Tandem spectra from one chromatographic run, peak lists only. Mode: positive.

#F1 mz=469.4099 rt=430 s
mz_values <- c(172.1180, 242.2852, 277.1912, 311.2991, 312.2969, 328.3241, 331.1634, 368.3577, 369.3540, 467.3844)
intensity_values <- c(302, 115, 119, 353, 242, 374, 123, 999, 349, 132)

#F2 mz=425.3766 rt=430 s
mz_values <- c(158.0969, 172.1399, 216.0979, 261.1723, 301.1614)
intensity_values <- c(999, 843, 905, 812, 937)

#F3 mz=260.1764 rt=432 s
mz_values <- c(133.0482, 146.0638, 147.0693, 159.0674, 162.0567, 175.0641, 176.0718, 186.0546, 188.0732, 258.1547)
intensity_values <- c(63, 60, 135, 57, 74, 999, 82, 75, 193, 83)

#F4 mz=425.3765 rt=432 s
mz_values <- c(202.1092, 295.1638, 325.2060, 423.3230)
intensity_values <- c(294, 294, 210, 999)

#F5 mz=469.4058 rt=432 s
mz_values <- c(172.1141, 240.1277, 267.2751, 269.1436, 282.1482, 286.0371, 311.3026, 328.3118, 368.3546, 451.3464)
intensity_values <- c(353, 180, 226, 200, 180, 246, 999, 280, 799, 353)

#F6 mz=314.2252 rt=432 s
mz_values <- c(146.0579, 147.0688, 160.0748, 175.0646, 176.0677, 187.0595, 188.0718, 264.9460, 312.1964, 312.3585)
intensity_values <- c(718, 381, 245, 999, 254, 309, 409, 345, 509, 327)

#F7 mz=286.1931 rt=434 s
mz_values <- c(146.0582, 147.0672, 174.0536, 175.0631, 176.0678, 186.0549, 187.0605, 188.0732, 200.0721, 202.0883)
intensity_values <- c(134, 192, 121, 999, 108, 928, 155, 133, 124, 177)

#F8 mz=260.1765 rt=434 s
mz_values <- c(144.0464, 145.0502, 146.0569, 147.0701, 175.0643, 186.0621, 188.0652, 189.0760, 244.1737, 258.1489)
intensity_values <- c(84, 60, 295, 369, 999, 309, 142, 160, 76, 200)

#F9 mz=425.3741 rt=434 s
mz_values <- c(173.0441, 222.0600, 229.0573, 288.1965, 307.0075, 381.3095, 391.2802, 407.2952, 422.3084, 423.3287)
intensity_values <- c(42, 42, 45, 45, 45, 35, 44, 134, 40, 999)

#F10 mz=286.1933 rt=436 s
mz_values <- c(146.0609, 147.0703, 174.0554, 175.0617, 176.0670, 186.0559, 187.0529, 188.0697, 189.0790, 202.0843)
intensity_values <- c(212, 334, 134, 629, 154, 999, 179, 363, 148, 136)

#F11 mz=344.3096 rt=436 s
mz_values <- c(201.0764, 230.1576, 231.1546, 233.2038, 240.2349, 286.1864, 328.2610, 329.2659, 330.3228, 338.0291)
intensity_values <- c(100, 314, 107, 100, 129, 116, 999, 226, 103, 103)

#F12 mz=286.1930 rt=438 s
mz_values <- c(146.0638, 162.0581, 174.0556, 175.0668, 186.0573, 187.0564, 188.0717, 201.0793, 202.0850, 284.3316)
intensity_values <- c(79, 125, 116, 480, 999, 80, 305, 84, 132, 100)

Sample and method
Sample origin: Pseudomonas aeruginosa
Acquired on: microTOF LC
Preparation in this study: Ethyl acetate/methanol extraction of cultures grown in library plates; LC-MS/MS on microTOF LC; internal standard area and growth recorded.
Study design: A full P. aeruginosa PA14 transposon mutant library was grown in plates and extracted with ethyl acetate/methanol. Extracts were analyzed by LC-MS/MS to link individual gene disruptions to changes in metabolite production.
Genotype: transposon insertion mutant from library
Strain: PA14
Extract: ethyl acetate/methanol
Project: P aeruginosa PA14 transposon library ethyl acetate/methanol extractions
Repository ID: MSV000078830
